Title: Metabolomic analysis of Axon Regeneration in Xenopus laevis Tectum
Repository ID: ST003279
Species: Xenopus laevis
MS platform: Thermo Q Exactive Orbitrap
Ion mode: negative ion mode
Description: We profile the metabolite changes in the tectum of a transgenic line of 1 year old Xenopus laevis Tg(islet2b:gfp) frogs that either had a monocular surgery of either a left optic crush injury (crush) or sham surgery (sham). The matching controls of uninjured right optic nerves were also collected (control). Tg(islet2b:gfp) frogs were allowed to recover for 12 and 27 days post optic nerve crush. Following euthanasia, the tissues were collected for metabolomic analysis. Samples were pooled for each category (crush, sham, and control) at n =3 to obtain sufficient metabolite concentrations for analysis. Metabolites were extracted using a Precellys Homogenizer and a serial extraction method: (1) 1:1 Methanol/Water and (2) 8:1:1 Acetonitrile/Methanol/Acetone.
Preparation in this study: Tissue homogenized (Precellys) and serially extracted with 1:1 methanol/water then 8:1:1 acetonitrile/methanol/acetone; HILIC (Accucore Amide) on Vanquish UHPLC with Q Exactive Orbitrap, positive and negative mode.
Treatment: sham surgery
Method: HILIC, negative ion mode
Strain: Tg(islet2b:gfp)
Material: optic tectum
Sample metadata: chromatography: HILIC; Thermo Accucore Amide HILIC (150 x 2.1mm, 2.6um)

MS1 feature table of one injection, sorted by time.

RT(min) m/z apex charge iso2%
3.62 212.979 1.4e5 - -
3.62 125.898 1.3e5 - -
3.62 260.141 1.3e5 1 -
3.62 189.858 1.3e5 - -
3.62 244.986 1.2e5 - -
3.62 245.948 1.1e5 - -
3.62 128.959 1.1e5 - -
3.62 180.899 1.0e5 - -
3.62 189.931 1.0e5 - -
3.62 68.994 1.0e5 - -
3.62 158.846 9.9e4 - -
3.62 178.815 9.7e4 - -
3.62 135.970 9.7e4 - -
3.62 170.870 9.6e4 - -
3.62 391.190 9.6e4 1 -
3.62 157.872 9.3e4 - -
3.62 172.092 8.5e4 - -
3.62 421.228 8.3e4 1 -
3.62 126.935 8.3e4 - -
3.62 176.817 7.8e4 - -
3.62 345.184 7.7e4 1 -
3.62 134.046 7.7e4 - -
3.62 144.991 7.6e4 - -
3.62 146.938 7.5e4 - -
3.62 228.994 7.2e4 - -
3.62 172.093 7.1e4 - -
3.62 135.075 6.9e4 - -
3.62 381.161 6.7e4 1 33
3.62 157.870 6.7e4 - -
3.62 209.834 6.7e4 - -
3.62 259.817 6.6e4 - -
3.62 172.148 6.2e4 - -
3.62 336.078 6.2e4 - -
3.62 172.867 6.0e4 - -
3.62 127.896 6.0e4 - -
3.62 293.176 5.8e4 - -
3.62 227.794 5.6e4 - -
3.62 221.852 5.6e4 - -
3.62 328.128 5.2e4 - -
3.62 219.091 5.1e4 1 -
3.62 194.988 5.0e4 - -
3.62 142.896 4.9e4 - -
3.62 159.869 4.8e4 - -
3.62 219.855 4.8e4 - -
3.62 264.136 4.5e4 1 -
3.62 250.112 4.4e4 - -
3.62 386.075 4.3e4 - -
3.62 166.833 4.3e4 - -
3.62 155.970 4.3e4 - -
3.62 314.113 4.2e4 - -
3.62 298.097 4.0e4 - -
3.62 180.973 4.0e4 - -
3.62 204.944 4.0e4 - -
3.62 352.073 4.0e4 1 -
3.62 139.001 4.0e4 - -
3.62 182.022 3.9e4 - -
3.62 128.932 3.9e4 - -
3.62 182.896 3.9e4 - -
3.62 287.152 3.7e4 - -
3.62 293.090 3.7e4 - -
3.62 145.941 3.6e4 - -
3.62 222.080 3.6e4 - -
3.62 239.761 3.5e4 - -
3.62 241.758 3.5e4 - -
3.62 182.988 3.5e4 - -
3.62 129.055 3.4e4 - -
3.62 181.036 3.4e4 - -
3.62 117.018 3.3e4 - -
3.62 185.022 3.2e4 - -
3.62 804.578 3.1e4 - -
3.62 206.013 3.1e4 - -
3.62 259.963 3.0e4 - -
3.62 344.979 3.0e4 - -
3.62 164.004 3.0e4 - -
3.62 236.096 3.0e4 - -
3.62 267.953 3.0e4 - -
3.62 300.097 2.9e4 - -
3.62 177.844 2.8e4 - -
3.62 168.989 2.8e4 - -
3.62 307.961 2.8e4 - -
3.62 321.103 2.8e4 - -
3.62 305.964 2.7e4 - -
3.62 179.842 2.7e4 - -
3.62 179.902 2.6e4 - -
3.62 118.004 2.5e4 - -
3.62 153.991 2.5e4 - -
3.62 115.003 2.4e4 - -
3.62 268.183 2.4e4 - -
3.62 138.019 2.3e4 - -
3.62 110.999 2.3e4 - -
3.62 258.819 2.3e4 - -
3.62 197.031 2.3e4 - -
3.62 776.546 2.2e4 1 -
3.62 249.100 2.2e4 - -
3.62 248.961 2.2e4 - -
3.62 180.812 2.1e4 - -
3.62 191.855 2.1e4 - -
3.62 117.055 2.1e4 - -
3.62 144.894 2.1e4 - -
3.62 131.035 2.1e4 - -
3.62 243.755 2.1e4 - -
3.62 152.029 2.1e4 - -
3.62 158.072 2.1e4 - -
3.62 277.131 2.0e4 - -
3.62 270.066 2.0e4 - -
3.62 105.959 2.0e4 - -
3.62 287.078 2.0e4 - -
3.62 263.116 2.0e4 - -
3.62 249.942 2.0e4 - -
3.62 224.983 2.0e4 - -
3.62 179.840 2.0e4 - -
3.62 284.081 1.9e4 - -
3.62 90.980 1.9e4 - -
3.62 181.837 1.9e4 - -
3.62 84.989 1.9e4 - -
3.62 138.005 1.9e4 - -
3.62 129.975 1.9e4 - -
3.62 218.817 1.9e4 - -
3.62 126.880 1.9e4 - -
3.62 224.827 1.8e4 - -
3.62 232.932 1.8e4 - -
3.62 119.993 1.8e4 - -
3.62 222.830 1.7e4 - -
3.62 325.185 1.6e4 - -
3.62 220.814 1.6e4 - -
3.62 246.948 1.6e4 - -
3.62 150.002 1.5e4 - -
3.62 170.072 1.5e4 - -
3.62 262.976 1.5e4 - -
3.62 281.969 1.5e4 - -
3.62 215.132 1.5e4 - -
3.62 226.135 1.5e4 - -
3.62 418.081 1.5e4 - -
3.62 252.109 1.4e4 - -
3.62 209.062 1.4e4 - -
3.62 117.020 1.4e4 - -
3.62 180.052 1.4e4 - -
3.62 161.071 1.4e4 - -
3.62 227.130 1.4e4 - -
3.62 238.093 1.4e4 - -
3.62 298.943 1.4e4 - -
3.62 157.064 1.4e4 - -
3.62 253.827 1.3e4 - -
3.62 224.077 1.3e4 - -
3.62 171.007 1.3e4 - -
3.62 318.088 1.3e4 - -
3.62 256.822 1.2e4 - -
3.62 130.956 1.2e4 - -
3.62 187.100 1.2e4 - -
3.62 146.908 1.2e4 - -
3.62 208.988 1.2e4 - -
3.62 268.077 1.2e4 - -
3.62 316.948 1.2e4 - -
3.62 248.974 1.1e4 - -
3.62 302.065 1.1e4 - -
3.62 219.114 1.1e4 - -
3.62 215.868 1.1e4 - -
3.62 116.024 1.1e4 - -
3.62 121.003 1.1e4 - -
3.62 122.024 1.0e4 - -
3.62 211.806 1.0e4 - -
3.62 201.116 1.0e4 - -
3.62 231.071 9.9e3 - -
3.62 144.056 9.8e3 - -
3.62 309.959 9.7e3 - -
3.62 215.094 9.4e3 - -
3.62 159.878 8.9e3 - -
3.62 184.019 8.6e3 - -
3.62 257.047 8.4e3 - -
3.62 225.897 8.4e3 - -
3.62 258.985 7.6e3 - -
3.62 254.080 7.3e3 - -
3.62 261.814 6.8e3 - -
3.62 419.221 6.6e3 - -
3.64 230.007 1.7e4 - -
3.64 308.172 1.3e4 - -
3.64 87.719 1.2e4 - -
3.64 265.851 1.1e4 - -
3.64 87.718 1.1e4 - -
3.64 311.169 1.0e4 - -
3.64 87.716 8.8e3 - -
3.64 228.151 8.0e3 - -
3.64 159.845 7.6e3 - -
3.66 312.973 4.8e3 - -
3.68 128.877 1.2e4 - -
3.68 161.849 8.5e3 - -
3.69 156.056 1.5e5 - -
3.69 172.147 4.9e4 - -
3.69 172.027 3.9e4 - -
3.69 172.075 3.9e4 - -
3.69 172.100 2.8e4 - -
3.69 172.066 2.5e4 - -
3.69 185.022 2.2e4 - -
3.69 118.930 2.1e4 - -
3.69 135.004 1.9e4 - -
3.69 129.018 1.8e4 - -
3.69 191.931 1.8e4 - -
3.69 180.813 1.8e4 - -
3.69 94.980 1.8e4 - -
3.69 102.956 1.6e4 - -
3.69 121.029 1.4e4 - -
3.69 172.117 1.2e4 - -
3.69 172.057 1.1e4 - -
3.69 146.045 1.1e4 - -
3.69 299.867 1.1e4 - -
3.69 149.010 1.0e4 - -
3.69 152.925 8.7e3 - -
3.69 126.030 7.8e3 - -
3.69 850.561 7.3e3 - -
3.71 82.971 1.4e5 - -
3.71 105.018 1.0e5 - -
3.71 137.008 3.8e4 - -
3.76 164.835 1.3e5 - -
3.80 84.989 1.4e4 - -
3.80 148.952 9.9e3 - -
3.83 258.047 1.5e5 - -
3.83 260.141 1.4e5 - -
3.83 158.846 1.4e5 - -
3.83 225.796 1.4e5 - -
3.83 232.109 1.3e5 - -
3.83 156.056 1.3e5 - -
3.83 125.899 1.0e5 - -
3.83 231.932 9.9e4 - -
3.83 157.872 9.2e4 - -
3.83 198.808 9.2e4 - -
3.83 196.811 8.3e4 - -
3.83 391.189 8.1e4 - -
3.83 172.093 7.3e4 - -
3.83 245.947 6.7e4 - -
3.83 125.898 6.2e4 - -
3.83 172.867 5.9e4 - -
3.83 176.817 5.8e4 - -
3.83 257.053 5.5e4 - -
3.83 219.091 5.3e4 - -
3.83 259.816 4.9e4 - -
3.83 200.805 4.3e4 - -
3.83 345.184 4.1e4 - -
3.83 127.896 4.0e4 - -
3.83 142.896 3.2e4 - -
3.83 227.794 3.0e4 - -
3.83 182.896 2.7e4 - -
3.83 268.182 2.2e4 - -
3.83 284.081 2.1e4 - -
3.83 119.993 1.9e4 - -
3.83 185.865 1.7e4 - -
3.83 232.932 1.5e4 - -
3.83 105.959 1.4e4 - -
3.83 185.022 1.3e4 - -
3.83 197.031 1.2e4 - -
3.83 206.944 1.1e4 - -
3.83 149.010 9.7e3 - -
3.83 98.906 8.9e3 - -
3.83 339.182 8.3e3 - -
3.83 108.935 8.3e3 - -
3.83 238.858 7.6e3 - -
3.83 441.394 7.3e3 - -
3.83 219.114 7.3e3 - -
3.83 258.916 6.2e3 - -
3.89 112.987 1.1e4 - -
3.89 194.067 5.5e3 - -
3.94 172.081 1.3e5 - -
3.94 172.110 2.8e4 - -
3.96 75.007 1.2e5 - -
3.96 180.973 2.2e4 - -
3.96 259.963 1.9e4 - -
3.97 135.970 1.1e5 - -
3.97 176.817 1.0e5 - -
3.97 172.081 6.4e4 - -
3.97 261.144 4.3e4 - -
3.97 87.720 4.0e4 - -
3.97 805.580 2.9e4 - -
3.97 218.087 2.9e4 - -
3.99 157.967 2.9e4 - -
3.99 268.182 2.7e4 - -
3.99 144.893 1.9e4 - -
4.02 178.815 1.5e5 - -
4.02 231.932 1.4e5 - -
4.02 567.350 1.3e5 - -
4.02 157.870 1.3e5 - -
4.02 165.000 1.3e5 - -
4.02 264.136 1.3e5 - -
4.02 345.184 1.2e5 - -
4.02 155.970 1.2e5 - -
4.02 206.013 1.1e5 - -
4.02 539.319 1.1e5 - -
4.02 267.074 9.9e4 - -
4.02 191.855 9.6e4 - -
4.02 118.014 9.4e4 - -
4.02 789.438 7.9e4 - -
4.02 498.263 7.0e4 - -
4.02 182.896 5.2e4 - -
4.02 194.988 5.0e4 - -
4.02 142.896 5.0e4 - -
4.02 159.869 4.9e4 - -
4.02 311.169 4.8e4 - -
4.02 182.022 4.1e4 - -
4.02 149.045 3.2e4 - -
4.04 117.055 7.9e4 - -
4.06 192.051 1.4e5 - -
4.06 144.923 7.2e4 - -
4.06 133.013 5.2e4 - -
4.06 325.185 4.0e4 - -
4.06 70.615 2.8e4 - -
4.08 500.279 1.2e5 - -
4.08 158.978 1.1e5 - -
4.08 195.050 9.3e4 - -
4.08 287.152 8.4e4 - -
4.08 789.478 7.6e4 - -
4.08 218.103 7.1e4 - -
4.08 804.578 7.0e4 - -
4.08 180.052 6.8e4 - -
4.08 245.947 6.5e4 - -
4.08 119.993 5.5e4 - -
4.08 162.841 5.4e4 - -
4.09 90.933 1.3e5 - -
4.09 612.331 1.3e5 - -
4.09 160.022 8.4e4 - -
4.09 129.018 5.6e4 - -
4.11 87.719 1.2e5 - -
4.11 128.017 1.1e5 - -
4.11 776.546 6.5e4 - -
4.11 133.040 5.1e4 - -
4.13 128.932 7.9e4 - -
4.15 68.994 1.4e5 - -
4.15 145.941 1.2e5 - -
4.15 137.007 9.6e4 - -
4.15 194.924 7.8e4 - -
4.15 131.070 6.3e4 - -
4.15 146.045 5.3e4 - -
4.16 195.805 1.4e5 - -
4.16 203.947 9.3e4 - -
4.16 789.453 9.1e4 - -
4.16 336.078 5.9e4 - -
4.20 258.819 9.4e4 - -
4.20 253.827 9.2e4 - -
4.20 159.859 8.8e4 - -
4.22 159.844 1.1e5 - -
4.22 228.994 1.0e5 - -
4.23 90.517 7.8e4 - -
4.23 261.813 7.0e4 - -
4.25 789.472 1.3e5 - -
4.25 87.720 9.0e4 - -
4.25 143.034 7.8e4 - -
4.25 137.091 7.8e4 - -
4.25 128.976 6.5e4 - -
4.27 87.716 1.2e5 - -
4.29 126.979 1.2e5 - -
4.29 138.979 7.9e4 - -
4.30 179.902 1.4e5 - -
4.30 126.935 1.2e5 - -
4.30 182.896 1.1e5 - -
4.30 196.072 8.5e4 - -
4.34 87.715 1.1e5 - -
4.34 993.580 7.9e4 - -
4.34 158.081 7.7e4 - -
4.34 161.071 6.8e4 - -
4.36 94.989 1.5e5 - -
4.36 159.859 1.1e5 - -
4.37 98.024 1.1e5 - -
4.37 87.718 1.1e5 - -
4.37 144.991 9.8e4 - -
4.39 244.985 1.2e5 - -
4.39 138.012 1.0e5 - -
4.39 87.711 7.2e4 - -
4.41 103.014 1.4e5 - -
4.41 569.272 1.4e5 - -
4.41 196.842 1.3e5 - -
4.41 165.000 1.3e5 - -
4.41 187.097 1.1e5 - -
4.41 159.066 9.6e4 - -
4.41 256.822 9.5e4 - -
4.41 245.947 8.4e4 - -
4.41 136.909 7.6e4 - -
4.41 879.175 7.4e4 - -
4.41 87.716 5.8e4 - -
4.41 178.039 4.3e4 - -
4.43 91.041 9.8e4 - -
4.43 90.518 8.9e4 - -
4.43 311.975 6.9e4 - -
4.44 87.712 9.7e4 - -
4.46 125.899 1.2e5 - -
4.46 87.716 1.2e5 - -
4.46 165.843 7.7e4 - -
4.46 253.827 7.0e4 - -
4.46 196.107 6.6e4 - -
4.48 71.013 1.4e5 - -
4.50 126.030 8.3e4 - -
4.50 240.109 7.3e4 - -
4.50 113.023 6.2e4 - -
4.51 87.715 1.1e5 - -
4.51 196.072 1.0e5 - -
4.51 164.838 6.5e4 - -
4.55 119.034 1.2e5 - -
4.55 115.039 1.1e5 - -
4.55 131.070 5.6e4 - -
4.57 99.008 1.1e5 - -
4.58 138.019 9.2e4 - -
4.58 789.444 7.2e4 - -
4.58 178.833 7.2e4 - -
4.58 72.992 4.6e4 - -
